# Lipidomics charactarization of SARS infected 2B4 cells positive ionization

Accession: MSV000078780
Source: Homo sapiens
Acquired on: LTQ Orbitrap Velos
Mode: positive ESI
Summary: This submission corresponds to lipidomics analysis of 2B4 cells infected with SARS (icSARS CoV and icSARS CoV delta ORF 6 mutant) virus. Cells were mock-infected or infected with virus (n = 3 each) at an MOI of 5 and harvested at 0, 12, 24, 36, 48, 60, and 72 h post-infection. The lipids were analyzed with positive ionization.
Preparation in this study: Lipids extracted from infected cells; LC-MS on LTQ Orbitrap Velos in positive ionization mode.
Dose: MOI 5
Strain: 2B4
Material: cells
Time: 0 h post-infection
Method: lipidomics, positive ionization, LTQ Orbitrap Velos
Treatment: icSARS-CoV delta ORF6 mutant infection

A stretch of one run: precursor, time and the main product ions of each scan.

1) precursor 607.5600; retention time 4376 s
137.0748:15 151.0991:13 239.2120:35 249.2011:20 265.2924:10 266.2136:12 267.2241:100 295.3429:22 495.2575:11 551.3386:99

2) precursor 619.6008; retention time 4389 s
135.0759:7 149.1433:9 219.2091:10 233.1900:7 281.3011:10 307.3153:8 345.4150:36 363.3773:100 373.4078:18 391.3906:38

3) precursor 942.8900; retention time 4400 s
572.7693:28 593.6512:28 603.6208:34 613.4178:31 643.7592:26 660.7043:60 857.5877:46 907.8771:39 924.7562:86 925.9263:100

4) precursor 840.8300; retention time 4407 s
236.0082:39 505.4229:26 565.6855:30 566.6171:59 567.7334:100 655.6274:76 725.7054:30 781.7902:39 822.4927:23 823.8810:28

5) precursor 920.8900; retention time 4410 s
311.3689:84 577.5452:65 591.6883:68 606.6201:66 619.6448:100 647.7691:69 649.7126:82 664.6072:66 902.8458:92 903.9535:56

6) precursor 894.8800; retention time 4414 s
537.5348:5 551.5374:14 565.5449:38 579.6209:22 593.5883:100 607.6072:67 620.7020:5 621.6459:64 635.6751:15 877.8328:5

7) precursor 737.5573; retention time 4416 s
184.0525:16 263.2385:100 425.4462:26 451.4445:42 475.3337:47 601.5225:34 663.2645:17 683.9118:14 719.2636:38 720.0057:23

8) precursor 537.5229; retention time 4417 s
155.1296:18 225.1867:41 263.2980:30 281.1791:100 282.1445:18 297.2527:19 504.1932:31 519.5667:37 520.1836:93 521.2090:33

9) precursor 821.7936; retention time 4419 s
156.1386:6 184.0730:100 185.0763:9 192.0962:6 197.7726:6 198.9732:22 236.0301:19 266.3343:7 339.2898:12 459.2504:10

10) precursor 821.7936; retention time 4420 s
184.0231:28 236.0469:39 459.3517:49 463.2755:30 483.3115:45 549.6060:73 550.5732:100 649.5982:29 803.6804:86 804.6870:39

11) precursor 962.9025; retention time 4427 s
549.5355:8 551.5417:20 577.5654:81 579.5908:25 605.6049:6 661.6905:31 663.6887:72 689.7026:100 717.7527:7 945.9333:14

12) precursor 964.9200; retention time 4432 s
577.5845:23 578.5807:65 579.5908:67 662.7091:22 663.7017:46 664.7026:56 665.7110:65 690.7215:65 691.7032:100 947.9845:23

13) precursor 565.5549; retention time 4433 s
155.1447:33 169.1135:45 183.1609:36 225.1616:33 253.2738:49 281.2429:100 291.2820:46 297.2316:38 309.2036:94 325.2769:33

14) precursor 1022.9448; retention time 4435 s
639.7677:5 664.8339:4 675.7670:32 677.6771:5 691.9439:6 721.7470:7 723.7646:5 984.8397:5 1005.0215:7 1006.1054:100

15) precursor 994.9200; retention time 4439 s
625.5612:6 626.6801:18 649.6981:43 710.8074:6 712.7983:26 713.7329:6 737.7474:8 738.7754:11 978.0651:24 994.9269:100

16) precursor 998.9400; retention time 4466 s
650.7825:24 651.9100:11 658.9487:10 669.7783:9 671.6011:21 726.0325:9 913.9620:53 963.7772:17 980.6204:38 981.9899:100

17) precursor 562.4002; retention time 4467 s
280.2493:13 459.3318:8 488.3065:8 502.7761:7 526.5444:11 527.5496:12 530.9802:12 532.4345:7 544.5369:100 545.5289:26

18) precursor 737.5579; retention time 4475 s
263.2695:100 319.3519:15 425.4543:25 451.4445:48 475.3418:27 583.7194:18 601.5899:52 663.6802:25 719.6235:36 720.6344:29

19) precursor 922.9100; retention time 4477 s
537.5512:20 551.5003:49 565.5067:14 577.6666:18 621.7391:17 635.7628:9 649.6447:100 663.6617:23 904.5296:9 906.0156:7

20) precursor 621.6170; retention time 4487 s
155.1595:30 211.2089:75 281.2122:45 297.3124:62 309.3714:100 325.3918:29 337.3045:57 365.4526:98 577.7063:23 603.5657:28

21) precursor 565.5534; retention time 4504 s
155.1050:30 183.2278:30 239.2173:23 253.2378:70 281.2850:47 291.3060:35 297.2236:31 309.2953:100 547.5240:31 548.4988:25

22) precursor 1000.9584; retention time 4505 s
603.5935:9 650.9067:10 699.7329:8 701.7106:13 915.8741:9 982.3582:13 983.3852:17 984.0814:30 984.8348:8 1000.9677:100

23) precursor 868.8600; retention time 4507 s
567.7377:28 580.6818:22 587.5778:24 608.6675:31 753.6669:31 783.6276:100 784.7691:30 835.6943:26 850.7884:39 851.6074:33

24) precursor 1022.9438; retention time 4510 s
626.8693:16 653.6650:13 654.7168:30 677.8292:100 738.8283:42 740.8392:17 742.9932:22 937.8847:13 1005.1362:20 1006.0404:89

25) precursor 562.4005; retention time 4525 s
155.0565:6 279.2355:9 280.3002:9 399.3683:6 450.8008:17 520.5004:7 527.2352:11 544.5299:100 545.4059:30 547.0861:6

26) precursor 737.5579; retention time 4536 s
184.1248:23 263.2184:100 303.2428:21 455.3052:17 475.3447:31 601.6133:44 613.6576:17 663.6553:33 719.2327:29 720.0622:31

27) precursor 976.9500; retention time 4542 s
577.6317:54 619.7805:25 648.8539:21 663.7250:48 675.7009:57 677.8116:100 689.7458:92 691.8315:21 703.7169:53 960.1179:80

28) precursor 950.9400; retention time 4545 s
551.6279:54 565.5977:28 603.5927:5 605.6379:6 631.7494:4 649.7915:25 651.5663:5 663.8016:14 677.7981:100 933.4843:14

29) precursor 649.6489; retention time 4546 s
155.1575:31 169.1408:34 197.2315:40 211.1709:40 225.2615:32 239.1745:48 297.2869:42 337.3898:40 375.4282:65 393.3755:100

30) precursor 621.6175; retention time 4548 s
155.1544:36 183.1452:15 197.2332:41 211.2444:18 239.2287:57 297.2658:41 309.3214:48 365.4155:100 603.5430:18 604.6334:20

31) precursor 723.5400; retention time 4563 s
249.2485:13 360.4467:12 364.3492:16 365.3030:21 599.5464:100 601.1746:7 625.7218:10 664.5320:20 705.6163:17 706.6271:18

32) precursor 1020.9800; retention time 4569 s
606.5859:69 607.6147:68 634.7007:23 635.6819:21 690.7308:20 717.8997:21 718.7415:56 719.7422:100 720.7629:49 721.7770:76

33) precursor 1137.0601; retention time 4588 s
833.7867:3 834.8373:20 835.8351:35 861.9556:10 862.8870:57 863.8857:100

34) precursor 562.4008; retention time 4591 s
255.2883:11 325.3545:11 475.4514:15 485.2620:23 503.4401:12 522.9738:13 534.6013:13 544.5167:100 545.5382:20 553.3400:19

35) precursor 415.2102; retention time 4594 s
119.0540:100 127.0650:10 132.9907:8 247.0790:3 251.2357:2 277.1062:8 279.1606:3 295.0966:28 397.4184:4

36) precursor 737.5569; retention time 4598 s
453.2799:57 455.4062:63 475.3948:60 601.5993:93 613.7647:58 663.6395:92 681.5810:63 702.5463:55 719.7761:100 720.5783:52

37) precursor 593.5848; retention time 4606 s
155.1764:18 169.1809:34 211.2392:22 267.3304:14 281.3223:53 309.3225:69 319.3676:17 337.3299:57 575.4321:33 585.1762:100

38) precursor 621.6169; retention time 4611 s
141.1009:49 169.1858:49 197.2334:54 211.1962:88 225.2086:47 281.2379:51 325.4011:51 337.2734:100 347.3802:39 603.5919:52

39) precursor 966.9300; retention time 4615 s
579.5579:30 580.5540:95 581.5467:75 663.6668:23 664.6843:88 665.6696:100 691.6909:7 692.7068:39 693.7723:57 881.7312:4

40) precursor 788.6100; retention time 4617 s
184.0245:100 184.9627:11 524.5278:3 603.6076:38 647.6208:14 729.6552:13 730.7297:3 745.6490:8 770.7009:7 771.6842:6

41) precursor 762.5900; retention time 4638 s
183.9845:100 185.0139:26 186.0242:12 378.3275:5 385.3221:3 476.3488:2 577.5639:23 621.5068:3 744.5010:3 745.4954:4

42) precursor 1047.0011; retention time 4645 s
633.6243:36 635.7801:8 661.6751:100 663.7159:36 689.6992:54 691.7935:9 717.8121:26 747.8209:41 773.8370:20 1030.0630:10

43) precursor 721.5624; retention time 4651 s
184.1045:91 185.1975:24 333.3327:10 595.4193:100 597.5567:44 606.4918:61 623.6254:8 660.4816:10 661.5640:38 704.5552:29

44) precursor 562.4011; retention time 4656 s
279.3372:21 290.1699:25 431.4823:18 434.4681:13 475.2318:14 478.5798:14 502.4516:28 526.4742:35 544.5236:100 545.3535:68

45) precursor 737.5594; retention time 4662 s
245.2107:15 263.2755:100 455.2921:16 475.3964:44 602.2748:23 625.5897:27 663.5067:42 677.6019:19 719.7000:56 720.7011:23

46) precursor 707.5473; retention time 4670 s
184.0661:100 184.9472:17 324.3743:5 561.5811:4 581.3842:9 583.6563:4 592.7572:6 653.6130:4 665.2870:4 689.7017:6

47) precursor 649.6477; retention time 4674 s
169.1650:87 197.1653:78 211.1859:68 225.2125:69 267.2594:80 339.2823:86 519.3943:54 593.5329:69 631.4709:100 632.5525:79

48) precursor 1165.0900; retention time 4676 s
861.8677:8 862.8836:62 863.8666:95 889.8936:12 891.0022:55 891.9249:100

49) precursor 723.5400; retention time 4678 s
364.3464:20 365.3339:6 577.7016:11 599.5927:100 608.6539:6 625.5803:14 663.6961:5 664.5969:21 705.5668:8 706.6652:19

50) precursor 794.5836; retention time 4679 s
184.1171:86 459.3146:23 521.5917:40 523.4585:95 549.6369:54 551.6361:25 653.6656:100 735.6592:72 776.4920:23 777.6913:33

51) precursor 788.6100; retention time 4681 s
184.0178:100 185.0355:7 505.7010:2 603.6618:24 647.6454:7 729.6415:17 730.5548:2 745.6361:5 770.6443:8 771.6790:5

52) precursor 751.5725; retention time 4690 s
364.2405:100 365.2889:71 387.3598:50 388.4156:33 390.3129:56 391.3025:70 392.3657:25 610.6464:38 708.5831:26 733.6724:64

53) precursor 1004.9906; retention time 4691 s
416.1990:41 529.3542:96 591.7106:48 600.4466:50 903.8473:30 928.7056:51 934.5931:45 973.1385:26 988.0755:100 988.8094:64

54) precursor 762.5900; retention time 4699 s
184.0194:100 184.9875:29 186.1170:13 378.3570:6 505.4398:2 577.5557:19 621.5840:7 712.5745:2 744.7615:4 745.7758:3

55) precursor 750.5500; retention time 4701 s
359.3646:6 361.3560:13 364.2385:100 365.2657:5 387.3475:41 390.2884:64 392.3033:27 609.6384:7 707.4413:5 732.6523:39

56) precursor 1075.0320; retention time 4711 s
661.7614:21 663.7574:12 689.7071:100 691.7963:9 717.7564:8 773.9009:3 775.8164:36 801.9185:7 803.8985:2 1058.1454:5

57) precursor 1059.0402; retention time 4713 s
551.5165:53 727.5894:33 806.6379:49 832.0425:34 872.7487:53 927.8733:43 1000.0318:91 1009.0138:100 1040.6266:34 1042.1915:92

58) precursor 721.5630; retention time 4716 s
184.0468:77 185.0201:10 595.3600:100 596.2809:11 597.5515:31 606.3856:73 661.4395:78 703.6517:31 704.5290:60 721.5585:45

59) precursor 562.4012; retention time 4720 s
234.2090:10 279.2735:18 316.2480:10 351.3762:12 430.7730:10 500.4031:11 516.5230:12 544.5620:100 545.5230:29 547.1310:11

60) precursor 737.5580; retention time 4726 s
263.3312:100 377.3137:9 519.4960:28 527.6911:10 601.5716:18 613.5093:20 663.5592:54 719.1812:11 719.7997:16 720.5432:12
